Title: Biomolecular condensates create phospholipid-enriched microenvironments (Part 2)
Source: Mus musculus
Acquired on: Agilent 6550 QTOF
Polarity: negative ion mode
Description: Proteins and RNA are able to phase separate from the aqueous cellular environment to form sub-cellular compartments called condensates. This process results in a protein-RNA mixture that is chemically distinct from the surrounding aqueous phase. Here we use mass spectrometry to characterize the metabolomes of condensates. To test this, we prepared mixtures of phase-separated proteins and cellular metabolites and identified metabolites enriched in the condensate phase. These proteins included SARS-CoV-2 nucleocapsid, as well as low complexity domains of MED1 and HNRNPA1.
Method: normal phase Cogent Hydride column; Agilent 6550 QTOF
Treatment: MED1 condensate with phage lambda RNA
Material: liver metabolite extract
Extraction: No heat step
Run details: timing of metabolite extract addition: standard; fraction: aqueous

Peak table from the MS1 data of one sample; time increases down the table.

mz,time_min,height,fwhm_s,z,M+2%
273.007,1.57,1.5e4,8,-,-
394.000,1.57,1.5e4,16,-,-
348.003,1.57,1.5e4,14,-,-
323.012,1.57,1.4e4,5,-,-
301.042,1.57,1.3e4,18,-,-
303.005,1.57,1.3e4,4,-,-
353.138,1.57,1.2e4,4,-,-
319.003,1.57,1.2e4,9,-,-
434.268,1.57,1.2e4,5,-,-
179.999,1.57,1.2e4,6,-,-
332.014,1.57,1.2e4,7,-,-
821.031,1.57,1.1e4,9,-,-
827.031,1.57,1.1e4,12,-,-
837.026,1.57,1.0e4,11,-,-
108.902,1.59,4.4e4,23,-,-
110.899,1.59,4.2e4,23,-,-
94.925,1.59,2.1e4,20,-,-
436.281,1.59,2.0e4,12,-,-
399.180,1.59,1.8e4,6,-,-
222.950,1.59,1.7e4,12,-,-
457.220,1.59,1.7e4,7,-,-
669.631,1.59,1.5e4,12,-,-
445.008,1.59,1.4e4,26,-,-
697.662,1.59,1.3e4,10,-,-
384.013,1.59,1.3e4,43,-,-
543.489,1.59,1.2e4,10,-,-
174.042,1.59,1.1e4,7,-,-
317.041,1.61,4.2e4,20,-,-
381.183,1.61,2.3e4,4,-,-
211.932,1.61,2.2e4,15,-,-
235.954,1.61,1.6e4,10,-,-
683.645,1.61,1.3e4,11,-,-
529.474,1.61,1.2e4,6,-,-
396.011,1.61,1.1e4,6,-,-
172.959,1.62,2.8e4,14,-,-
190.961,1.62,2.6e4,4,-,-
212.931,1.62,1.5e4,14,-,-
383.010,1.62,1.3e4,44,-,-
831.028,1.62,9.3e3,6,-,-
245.103,1.64,2.8e4,5,-,-
215.067,1.64,1.9e4,16,-,-
286.912,1.64,1.5e4,10,-,-
302.998,1.64,1.3e4,4,-,-
258.921,1.66,3.1e4,7,-,-
332.917,1.66,2.8e4,7,-,-
252.942,1.66,2.0e4,8,-,-
205.035,1.66,1.8e4,5,-,-
70.946,1.66,1.4e4,7,-,-
268.902,1.66,1.3e4,8,-,-
945.028,1.66,8.9e3,6,-,-
779.028,1.66,8.8e3,6,-,-
140.977,1.67,3.5e4,13,-,-
198.955,1.67,3.1e4,8,-,-
87.972,1.67,2.3e4,14,-,-
548.020,1.67,1.7e4,14,-,-
336.899,1.67,1.6e4,9,-,-
851.027,1.67,8.8e3,4,-,-
142.973,1.69,4.1e4,9,-,-
195.977,1.69,2.0e4,9,-,-
220.939,1.69,2.0e4,33,-,-
89.970,1.69,1.7e4,7,-,-
193.980,1.69,1.7e4,9,-,-
500.290,1.69,1.6e4,4,-,-
144.971,1.69,1.3e4,7,-,-
72.943,1.69,1.1e4,7,-,-
197.972,1.69,1.1e4,4,-,-
218.942,1.71,3.2e4,35,-,-
955.975,1.71,2.6e4,16,-,-
123.949,1.71,9.2e3,5,-,-
255.088,1.76,4.2e4,5,-,-
885.548,1.76,4.1e4,4,-,-
427.027,1.76,3.2e4,7,-,-
94.981,1.76,2.9e4,14,-,-
91.040,1.76,2.6e4,4,-,-
588.216,1.76,2.3e4,4,-,-
296.617,1.76,1.6e4,4,-,-
182.012,1.76,1.1e4,5,-,-
285.001,1.77,4.4e4,21,-,-
335.002,1.77,3.7e4,63,-,-
218.078,1.77,3.2e4,17,-,-
92.996,1.77,3.1e4,112,-,-
320.986,1.77,3.0e4,6,-,-
352.997,1.77,3.0e4,90,-,-
458.108,1.77,2.9e4,7,-,-
388.065,1.77,2.8e4,6,-,-
367.006,1.77,2.5e4,90,-,-
385.002,1.77,2.4e4,83,-,-
804.359,1.77,2.2e4,7,-,-
264.997,1.77,2.0e4,31,-,-
101.024,1.77,1.5e4,20,-,-
419.080,1.77,1.5e4,8,-,-
301.004,1.77,1.4e4,39,-,-
282.999,1.77,1.3e4,36,-,-
83.014,1.79,3.5e4,18,-,-
85.029,1.79,3.4e4,22,-,-
435.003,1.79,2.1e4,80,-,-
287.000,1.79,2.1e4,84,-,-
777.359,1.79,2.0e4,6,-,-
157.863,1.79,2.0e4,5,-,-
41.002,1.79,2.0e4,21,-,-
127.001,1.79,2.0e4,48,-,-
444.092,1.79,1.6e4,5,-,-
513.014,1.79,1.6e4,44,-,-
209.993,1.79,1.4e4,18,-,-
807.029,1.79,1.4e4,24,-,-
397.005,1.79,1.3e4,7,-,-
735.024,1.79,1.2e4,16,-,-
753.026,1.79,1.2e4,24,-,-
673.021,1.79,1.2e4,31,-,-
739.025,1.79,1.2e4,25,-,-
747.026,1.79,1.2e4,21,-,-
518.017,1.79,1.1e4,15,-,-
775.241,1.81,2.2e4,16,-,-
827.214,1.81,2.1e4,17,-,-
281.248,1.81,1.7e4,7,-,-
665.022,1.81,1.3e4,29,-,-
226.004,1.81,1.2e4,19,-,-
383.005,1.81,1.2e4,6,-,-
198.994,1.81,1.2e4,10,-,-
809.029,1.81,1.1e4,9,-,-
789.030,1.81,1.1e4,10,-,-
785.031,1.81,1.1e4,16,-,-
799.027,1.81,1.0e4,5,-,-
140.984,1.82,2.1e4,27,-,-
621.023,1.82,1.4e4,38,-,-
182.989,1.82,1.4e4,7,-,-
715.027,1.82,1.2e4,29,-,-
304.007,1.82,1.1e4,5,-,-
456.013,1.82,1.1e4,7,-,-
637.090,1.84,1.5e4,27,-,-
211.027,1.84,1.3e4,11,-,-
302.009,1.84,1.3e4,6,-,-
126.905,1.85,2.1e4,42,-,-
589.018,1.85,1.3e4,35,-,-
492.015,1.85,9.9e3,10,-,-
355.050,1.87,3.0e4,16,-,-
121.030,1.87,1.5e4,12,-,-
651.022,1.87,1.3e4,31,-,-
527.012,1.87,1.3e4,7,-,-
703.023,1.87,1.2e4,28,-,-
761.024,1.87,1.2e4,10,-,-
729.023,1.87,1.2e4,27,-,-
389.051,1.87,1.1e4,13,-,-
825.028,1.87,1.0e4,10,-,-
622.133,1.89,2.2e4,51,-,-
320.994,1.89,2.1e4,54,-,-
333.038,1.89,1.7e4,10,-,-
636.084,1.89,1.6e4,8,-,-
675.031,1.89,1.6e4,37,-,-
623.129,1.89,1.5e4,28,-,-
465.010,1.89,1.4e4,41,-,-
333.002,1.89,1.2e4,9,-,-
290.008,1.89,1.1e4,8,-,-
636.024,1.89,1.1e4,8,-,-
821.030,1.89,1.1e4,15,-,-
242.030,1.91,4.1e4,20,-,-
252.015,1.91,3.2e4,104,-,-
245.005,1.91,3.0e4,18,-,-
267.010,1.91,2.8e4,84,-,-
287.051,1.91,2.0e4,22,-,-
326.025,1.91,1.8e4,26,-,-
483.013,1.91,1.4e4,39,-,-
506.015,1.91,1.1e4,14,-,-
534.016,1.91,1.0e4,10,-,-
418.076,1.92,4.0e4,52,-,-
351.049,1.92,3.6e4,11,-,-
449.099,1.92,2.0e4,56,-,-
609.017,1.92,1.3e4,31,-,-
218.942,1.92,1.3e4,12,-,-
180.000,1.92,1.0e4,4,-,-
426.992,1.94,1.7e4,11,-,-
192.024,1.94,1.7e4,41,-,-
567.012,1.94,1.6e4,38,-,-
247.002,1.94,1.6e4,21,-,-
677.025,1.94,1.3e4,33,-,-
89.024,1.94,1.1e4,9,-,-
514.018,1.94,1.0e4,12,-,-
131.956,1.94,1.0e4,5,-,-
622.025,1.94,1.0e4,20,-,-
473.024,1.96,3.5e4,28,-,-
262.997,1.96,1.4e4,25,-,-
617.017,1.96,1.4e4,42,-,-
657.023,1.96,1.3e4,30,-,-
536.018,1.96,1.1e4,11,-,-
561.489,1.97,1.8e4,31,-,-
435.083,1.97,1.8e4,38,-,-
558.019,1.97,1.2e4,23,-,-
488.017,1.97,1.1e4,24,-,-
526.018,1.97,1.0e4,5,-,-
476.015,1.97,1.0e4,7,-,-
614.022,1.97,9.7e3,14,-,-
209.935,1.99,3.9e4,13,-,-
355.004,1.99,1.6e4,88,-,-
211.932,1.99,1.5e4,8,-,-
390.015,1.99,1.4e4,10,-,-
383.011,1.99,1.3e4,11,-,-
643.020,1.99,1.3e4,36,-,-
671.024,1.99,1.2e4,27,-,-
217.025,1.99,1.2e4,23,-,-
414.015,1.99,1.1e4,10,-,-
791.030,1.99,1.1e4,15,-,-
638.023,1.99,1.0e4,16,-,-
244.986,2.00,3.6e4,18,-,-
326.992,2.00,3.4e4,128,-,-
272.883,2.00,1.6e4,19,-,-
397.004,2.00,1.6e4,35,-,-
645.021,2.00,1.5e4,38,-,-
663.023,2.00,1.4e4,34,-,-
200.990,2.00,1.3e4,13,-,-
527.009,2.00,1.3e4,34,-,-
603.017,2.00,1.3e4,28,-,-
504.017,2.00,1.2e4,10,-,-
222.997,2.00,1.1e4,14,-,-
671.267,2.00,1.0e4,12,-,-
188.000,2.02,1.9e4,54,-,-
555.013,2.02,1.7e4,43,-,-
551.015,2.02,1.6e4,48,-,-
337.005,2.02,1.6e4,42,-,-
276.025,2.02,1.5e4,36,-,-
658.046,2.02,1.5e4,35,-,-
636.084,2.02,1.2e4,17,-,-
709.026,2.02,1.2e4,30,-,-
755.025,2.02,1.1e4,20,-,-
771.029,2.02,1.1e4,11,-,-
656.030,2.02,1.1e4,9,-,-
672.030,2.02,1.0e4,6,-,-
632.023,2.02,1.0e4,10,-,-
480.016,2.02,1.0e4,15,-,-
428.015,2.02,1.0e4,12,-,-
823.032,2.02,9.8e3,10,-,-
674.039,2.04,2.7e4,91,-,-
660.040,2.04,2.5e4,39,-,-
453.003,2.04,1.6e4,44,-,-
313.004,2.04,1.5e4,42,-,-
585.013,2.04,1.4e4,38,-,-
751.024,2.04,1.2e4,29,-,-
737.022,2.04,1.2e4,28,-,-
498.020,2.04,1.2e4,26,-,-
783.026,2.04,1.1e4,16,-,-
765.027,2.04,1.1e4,28,-,-
698.021,2.04,1.1e4,26,-,-
400.013,2.04,1.0e4,13,-,-
795.028,2.04,1.0e4,19,-,-
490.019,2.04,1.0e4,6,-,-
408.997,2.05,2.9e4,106,-,-
305.016,2.05,2.1e4,9,-,-
329.154,2.05,1.5e4,21,-,-
477.006,2.05,1.5e4,36,-,-
218.965,2.05,1.4e4,26,-,-
565.016,2.05,1.4e4,41,-,-
593.018,2.05,1.3e4,38,-,-
562.020,2.05,1.1e4,18,-,-
584.019,2.05,1.1e4,13,-,-
192.991,2.07,3.9e4,139,-,-
390.018,2.07,1.5e4,36,-,-
471.007,2.07,1.3e4,39,-,-
615.020,2.07,1.3e4,31,-,-
364.009,2.07,1.2e4,22,-,-
676.031,2.07,1.2e4,29,-,-
741.026,2.07,1.1e4,28,-,-
159.940,2.07,1.1e4,7,-,-
309.102,2.07,1.1e4,12,-,-
234.015,2.07,1.0e4,8,-,-
411.010,2.09,1.7e4,37,-,-
535.010,2.09,1.5e4,43,-,-
413.008,2.09,1.4e4,38,-,-
218.009,2.09,1.4e4,13,-,-
697.024,2.09,1.4e4,27,-,-
312.011,2.09,1.3e4,25,-,-
635.022,2.09,1.3e4,30,-,-
466.015,2.09,1.2e4,29,-,-
444.013,2.09,1.2e4,17,-,-
789.035,2.09,1.2e4,13,-,-
530.020,2.09,1.1e4,16,-,-
799.029,2.09,1.1e4,10,-,-
592.023,2.09,1.0e4,8,-,-
607.132,2.10,3.9e4,51,-,-
220.028,2.10,1.9e4,22,-,-
426.999,2.10,1.7e4,42,-,-
516.018,2.10,1.5e4,37,-,-
332.013,2.10,1.4e4,23,-,-
553.014,2.10,1.3e4,36,-,-
733.024,2.10,1.2e4,28,-,-
366.015,2.10,1.2e4,31,-,-
649.024,2.10,1.2e4,14,-,-
696.026,2.10,1.2e4,27,-,-
448.018,2.10,1.1e4,26,-,-
182.023,2.12,3.6e4,11,-,-
296.066,2.12,2.8e4,18,-,-
242.026,2.12,1.8e4,14,-,-
265.148,2.12,1.7e4,35,-,-
631.089,2.12,1.6e4,22,-,-
325.003,2.12,1.5e4,30,-,-
159.030,2.12,1.5e4,13,-,-
539.016,2.12,1.3e4,33,-,-
507.014,2.12,1.3e4,32,-,-
773.026,2.12,1.2e4,24,-,-
398.018,2.12,1.0e4,8,-,-
556.019,2.12,1.0e4,13,-,-
492.016,2.12,1.0e4,15,-,-
317.031,2.14,2.5e4,5,-,-
135.972,2.14,1.8e4,40,-,-
297.001,2.14,1.6e4,43,-,-
561.015,2.14,1.5e4,37,-,-
632.088,2.14,1.2e4,18,-,-
456.016,2.14,1.1e4,15,-,-
552.019,2.14,1.1e4,21,-,-
580.020,2.14,1.1e4,9,-,-
564.021,2.14,1.0e4,9,-,-
204.993,2.15,1.9e4,79,-,-
387.006,2.15,1.5e4,44,-,-
331.010,2.15,1.4e4,13,-,-
659.046,2.15,1.3e4,11,-,-
374.011,2.15,1.3e4,27,-,-
512.018,2.15,1.1e4,28,-,-
298.012,2.15,1.1e4,6,-,-
276.994,2.17,4.1e4,208,-,-
441.003,2.17,2.3e4,92,-,-
645.086,2.17,2.2e4,40,-,-
268.994,2.17,2.2e4,80,-,-
491.009,2.17,1.7e4,9,-,-
357.006,2.17,1.6e4,45,-,-
508.037,2.17,1.6e4,36,-,-
190.032,2.17,1.5e4,10,-,-
300.014,2.17,1.5e4,31,-,-
661.029,2.17,1.5e4,37,-,-
587.016,2.17,1.5e4,40,-,-
350.010,2.17,1.5e4,30,-,-
182.997,2.17,1.4e4,6,-,-
416.016,2.17,1.4e4,35,-,-
559.011,2.17,1.4e4,37,-,-
457.012,2.17,1.3e4,36,-,-
284.014,2.17,1.3e4,28,-,-
434.013,2.17,1.3e4,38,-,-
727.024,2.17,1.2e4,28,-,-
432.014,2.17,1.1e4,22,-,-
524.017,2.17,1.1e4,29,-,-
670.030,2.17,1.1e4,25,-,-
268.012,2.17,1.1e4,11,-,-
438.014,2.17,1.0e4,6,-,-
180.990,2.19,3.3e4,123,-,-
259.002,2.19,2.6e4,108,-,-
370.998,2.19,1.7e4,50,-,-
288.997,2.19,1.6e4,39,-,-
215.013,2.19,1.5e4,19,-,-
497.017,2.19,1.5e4,36,-,-
612.022,2.19,1.1e4,15,-,-
87.045,2.19,1.1e4,8,-,-
672.030,2.19,1.0e4,6,-,-
213.014,2.20,4.3e4,25,-,-
244.989,2.20,4.0e4,115,-,-
406.020,2.20,1.7e4,48,-,-
333.038,2.20,1.6e4,7,-,-
272.001,2.20,1.4e4,37,-,-
665.354,2.20,1.3e4,17,-,-
576.020,2.20,1.1e4,17,-,-
502.015,2.20,1.0e4,5,-,-
470.013,2.20,1.0e4,6,-,-
212.980,2.22,2.1e4,33,-,-
236.998,2.22,1.6e4,40,-,-
419.008,2.22,1.6e4,40,-,-
509.007,2.22,1.6e4,43,-,-
437.007,2.22,1.5e4,44,-,-
529.012,2.22,1.4e4,38,-,-
266.028,2.22,1.4e4,33,-,-
338.009,2.22,1.4e4,37,-,-
415.006,2.22,1.4e4,36,-,-
196.986,2.22,1.3e4,34,-,-
452.012,2.22,1.2e4,26,-,-
428.015,2.22,1.1e4,6,-,-
254.990,2.24,3.5e4,56,-,-
325.000,2.24,1.7e4,19,-,-
525.017,2.24,1.3e4,36,-,-
489.012,2.24,1.3e4,36,-,-
311.169,2.25,2.1e4,58,-,-
375.006,2.25,1.4e4,34,-,-
439.009,2.25,1.4e4,40,-,-
294.180,2.25,1.3e4,20,-,-
360.005,2.25,1.3e4,29,-,-
442.010,2.25,1.1e4,5,-,-
306.049,2.27,2.0e4,12,-,-
352.008,2.27,1.8e4,40,-,-
192.912,2.27,1.3e4,17,-,-
219.986,2.27,1.3e4,12,-,-
343.003,2.29,2.7e4,83,-,-
187.071,2.29,2.1e4,11,-,-
425.011,2.29,1.9e4,45,-,-
361.005,2.29,1.9e4,41,-,-
363.002,2.29,1.8e4,44,-,-
351.221,2.29,1.7e4,22,-,-
319.001,2.29,1.5e4,42,-,-
275.000,2.29,1.5e4,40,-,-
234.065,2.29,1.5e4,22,-,-
326.022,2.29,1.4e4,18,-,-
101.002,2.29,1.4e4,40,-,-
533.015,2.29,1.4e4,35,-,-
299.004,2.29,1.4e4,34,-,-
370.008,2.29,1.2e4,32,-,-
341.004,2.30,4.1e4,201,-,-
303.028,2.30,3.9e4,14,-,-
